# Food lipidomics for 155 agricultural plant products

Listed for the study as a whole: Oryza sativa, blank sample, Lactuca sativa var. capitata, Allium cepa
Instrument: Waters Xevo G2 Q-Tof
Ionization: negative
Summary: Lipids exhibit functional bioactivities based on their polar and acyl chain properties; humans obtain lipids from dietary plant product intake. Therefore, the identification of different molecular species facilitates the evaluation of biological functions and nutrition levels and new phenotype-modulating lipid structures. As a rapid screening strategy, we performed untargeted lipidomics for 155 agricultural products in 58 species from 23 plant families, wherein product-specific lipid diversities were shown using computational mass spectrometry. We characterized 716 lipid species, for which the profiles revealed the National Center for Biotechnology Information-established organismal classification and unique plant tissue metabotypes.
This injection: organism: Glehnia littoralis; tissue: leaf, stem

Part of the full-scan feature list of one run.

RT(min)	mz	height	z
6.81	159.973	3.1e2	-
6.81	430.625	2.0e2	-
6.81	123.052	2.0e2	-
6.81	669.428	1.9e2	-
6.82	257.820	2.0e2	-
6.84	162.837	2.0e2	-
6.85	121.036	3.8e2	-
6.86	763.608	5.8e2	-
6.86	480.490	4.5e2	-
6.86	255.819	2.4e2	-
6.86	322.713	6.8e2	-
6.86	219.844	5.7e2	-
6.86	124.051	2.9e2	-
6.87	672.463	5.7e2	-
6.87	146.877	1.9e2	-
6.88	123.058	3.0e2	-
6.88	870.622	2.0e2	-
6.89	133.040	2.6e2	-
6.90	764.607	7.0e2	1
6.90	142.883	2.9e2	-
6.91	989.800	1.9e2	1
6.93	1027.792	5.9e2	1
6.93	809.604	5.7e2	1
6.93	1039.816	4.8e2	-
6.93	672.479	4.0e2	-
6.93	1035.812	3.2e2	-
6.95	1039.790	5.4e2	-
6.95	1546.930	5.0e2	-
6.95	1055.797	4.1e2	-
6.95	1029.819	4.1e2	-
6.95	318.718	2.0e2	-
6.95	1469.952	6.6e2	1
6.95	865.617	6.5e2	-
6.95	1030.796	2.6e2	-
6.95	985.832	2.2e2	-
6.96	299.205	5.5e2	-
6.96	723.488	2.7e2	-
6.97	1028.803	4.0e2	-
6.98	1446.947	2.0e2	-
7.00	913.712	2.2e2	-
